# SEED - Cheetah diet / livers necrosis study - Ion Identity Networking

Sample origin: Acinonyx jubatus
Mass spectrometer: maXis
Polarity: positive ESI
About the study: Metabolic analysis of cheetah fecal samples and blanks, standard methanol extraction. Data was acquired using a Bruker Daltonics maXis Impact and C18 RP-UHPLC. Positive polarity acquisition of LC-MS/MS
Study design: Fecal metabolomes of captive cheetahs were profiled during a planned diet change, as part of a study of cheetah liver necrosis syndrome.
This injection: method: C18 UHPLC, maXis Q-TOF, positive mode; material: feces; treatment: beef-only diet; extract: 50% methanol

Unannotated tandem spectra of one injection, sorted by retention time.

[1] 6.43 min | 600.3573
peak_mz: [577.3409,595.3515,578.3438,559.3308,596.3569,579.3466,560.3329,581.3376,541.3266,597.3441,580.3417]
abundance: [999,342,330,225,98,73,72,25,22,22,20]

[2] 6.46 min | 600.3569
peak_mz: [577.3429,595.3510,559.3301,578.3432,596.3630,560.3316,579.3452,575.3276,597.3608]
abundance: [999,402,351,277,226,129,98,58,50]

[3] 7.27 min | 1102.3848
peak_mz: [644.0119,481.3670,482.3694,645.0132,707.5429,661.2665,441.3782,442.3834]
abundance: [999,288,106,104,80,79,62,61]

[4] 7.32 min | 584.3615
peak_mz: [561.3452,579.3619,562.3480,543.3379,563.3530,580.3542,544.3498,581.3689,558.0216,561.2888,93.0698,145.1026,569.3200]
abundance: [999,567,402,356,126,92,84,72,72,71,63,47,47]

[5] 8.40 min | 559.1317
peak_mz: [559.1309,223.0626,357.0721,227.0423,356.0736,301.0572,358.0670,225.0612,225.0418,286.0077,224.0690,287.0082,282.0544,268.0036]
abundance: [999,81,61,60,57,54,51,49,44,40,36,30,27,24]

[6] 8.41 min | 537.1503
peak_mz: [355.0697,223.0629,285.0088,299.0610,267.0013,225.0455,357.0681,356.0721,300.0644,286.0109,281.0506,267.9987,73.0456,371.1033]
abundance: [999,427,385,310,230,213,198,182,146,137,113,113,107,103]

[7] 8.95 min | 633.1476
peak_mz: [633.1499,357.0669,223.0668,225.0602,373.0969,355.0680,358.0659,301.0591,356.0647,299.0617,281.0480,224.0634,287.0031,300.0655]
abundance: [999,150,78,73,67,64,60,47,41,41,40,37,37,35]

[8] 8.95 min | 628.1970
peak_mz: [355.0695,223.0634,356.0715,299.0636,285.0110,267.0012,225.0444,281.0494,357.0688,359.0287,371.0986,224.0650,300.0606,429.0870]
abundance: [999,430,363,328,278,211,205,199,172,169,145,124,115,107]

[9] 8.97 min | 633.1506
peak_mz: [633.1489,357.0693,223.0639,355.0723,356.0738,225.0596,301.0622,299.0603,358.0670,373.1019,287.0090,285.0105,283.0507,300.0618]
abundance: [999,157,95,83,70,54,50,48,46,41,34,33,31,30]

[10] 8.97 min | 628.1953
peak_mz: [355.0703,223.0648,285.0109,356.0712,299.0617,225.0441,281.0513,371.1018,359.0265,357.0652,266.9991,300.0604,224.0651,341.0169]
abundance: [999,533,412,395,362,214,211,204,195,175,161,139,97,96]

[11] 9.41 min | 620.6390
peak_mz: [540.0071,477.9897,558.0188,475.9943,393.9714,455.9870,415.9730,413.9774,541.0099,331.9546,351.9614,457.9859,269.9394,411.9814]
abundance: [999,380,355,234,233,190,139,131,125,102,92,83,57,45]

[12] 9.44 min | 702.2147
peak_mz: [355.0692,359.0306,223.0641,299.0619,356.0687,281.0519,285.0110,357.0658,429.0844,341.0207,371.1001,266.9981,297.0825,224.0671]
abundance: [999,350,339,281,265,225,217,212,196,180,141,125,124,116]

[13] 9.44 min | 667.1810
peak_mz: [359.0280,341.0171,311.2944,225.0428,429.0896,360.0273,355.0694,285.0113,239.0948,342.0247,361.0284,312.2977,167.0572,149.0473]
abundance: [999,425,402,391,378,333,264,227,218,187,185,182,157,151]

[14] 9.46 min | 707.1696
peak_mz: [707.1693,357.0675,355.0699,223.0637,356.0722,359.0289,361.0306,431.0850,358.0680,301.0614,299.0629,373.0986,281.0521,286.0133]
abundance: [999,100,83,71,58,47,46,38,37,36,28,28,26,26]

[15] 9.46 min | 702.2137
peak_mz: [355.0705,299.0615,356.0699,223.0661,359.0272,285.0105,371.1008,429.0865,357.0692,341.0170,225.0436,281.0511,297.0818,360.0295]
abundance: [999,405,322,315,313,260,235,203,181,168,164,133,125,104]

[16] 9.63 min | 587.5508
peak_mz: [587.5501,558.0182]
abundance: [999,100]

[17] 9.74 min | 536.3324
peak_mz: [282.2813,365.1674,309.1063,253.0427,283.2805,355.0688,366.1686,281.2956,299.3057,421.2317,499.2760,223.0608,299.0593,256.2646]
abundance: [999,406,336,257,210,141,127,125,113,101,86,75,68,67]

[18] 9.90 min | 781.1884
peak_mz: [781.1875,357.0679,355.0708,356.0699,359.0276,358.0695,223.0645,431.0826,299.0582,371.0979,373.1019,430.0866,301.0612,361.0244]
abundance: [999,175,154,104,80,69,69,67,51,46,42,42,39,37]

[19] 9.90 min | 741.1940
peak_mz: [299.0623,281.0503,359.0285,149.0454,415.0356,300.0634,221.0841,355.0699,341.0177,239.0953,167.0555,147.0646,360.0287,225.0450]
abundance: [999,591,589,323,272,257,255,254,248,203,200,177,172,171]

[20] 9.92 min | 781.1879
peak_mz: [781.1870,355.0688,357.0690,299.0639,356.0715,223.0643,359.0280,360.0295,371.1021,300.0632,361.0273,281.0500,431.0869,285.0089]
abundance: [999,205,145,109,108,87,69,68,60,59,58,56,54,51]

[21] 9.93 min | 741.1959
peak_mz: [299.0613,281.0515,359.0285,149.0447,415.0378,341.0189,167.0556,300.0623,239.0956,221.0853,225.0424,147.0669,355.0683,429.0899]
abundance: [999,520,407,373,272,263,257,241,234,224,198,195,185,174]

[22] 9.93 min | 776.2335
peak_mz: [355.0701,359.0291,299.0622,356.0702,371.1022,223.0637,429.0890,357.0682,281.0516,285.0099,297.0816,341.0188,372.0997,225.0437]
abundance: [999,364,361,343,293,277,218,181,167,165,148,135,112,109]

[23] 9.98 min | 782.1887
peak_mz: [782.1860,357.0695,355.0678,299.0588,301.0620,358.0698,285.0104,300.0708,167.0583,284.8194,223.0634,356.0598,312.1292,73.0443]
abundance: [999,149,76,67,59,59,56,54,51,51,45,43,42,40]

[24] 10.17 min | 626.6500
peak_mz: [623.0309,624.0336,541.0095,477.9964,625.0367,190.9021,479.9940,542.0094,559.0218,355.0726,478.9940,622.0239,476.9977,351.9660]
abundance: [999,874,177,88,72,68,65,64,63,61,59,52,40,34]

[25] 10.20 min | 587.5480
peak_mz: [587.5527,558.0131,559.0240,586.0470,585.4513,393.9789]
abundance: [999,175,103,91,53,48]

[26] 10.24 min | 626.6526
peak_mz: [623.0328,624.0333,541.0110,542.0125,190.9010,625.0353,540.0045,476.9993,478.9951,559.0226,289.9432,355.0695,394.9714,622.0318]
abundance: [999,871,175,104,84,84,75,70,62,52,49,40,38,37]

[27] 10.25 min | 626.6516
peak_mz: [623.0305,624.0347,541.0079,190.9001,625.0323,478.9934,331.9561,559.0149,542.0111,540.0160,622.0222,393.9688,413.9709,456.9827]
abundance: [999,863,174,99,77,73,69,62,56,55,47,38,37,36]

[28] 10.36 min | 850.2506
peak_mz: [355.0706,356.0721,371.1010,299.0625,429.0882,359.0289,223.0647,357.0686,372.1031,285.0108,281.0520,341.0169,445.1212,430.0893]
abundance: [999,398,329,298,270,229,218,182,169,158,145,120,117,105]

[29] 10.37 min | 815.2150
peak_mz: [355.0709,299.0620,356.0708,239.0946,281.0502,221.0842,359.0287,285.0097,149.0453,357.0699,167.0551,300.0636,415.0372,225.0417]
abundance: [999,607,360,344,332,325,269,263,250,203,163,161,156,135]

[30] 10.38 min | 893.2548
peak_mz: [355.0715,356.0711,299.0620,371.1014,359.0270,429.0884,357.0708,281.0504,341.0203,223.0641,149.0461,430.0938,239.0958,445.1193]
abundance: [999,436,320,278,220,209,189,150,135,132,109,106,106,97]
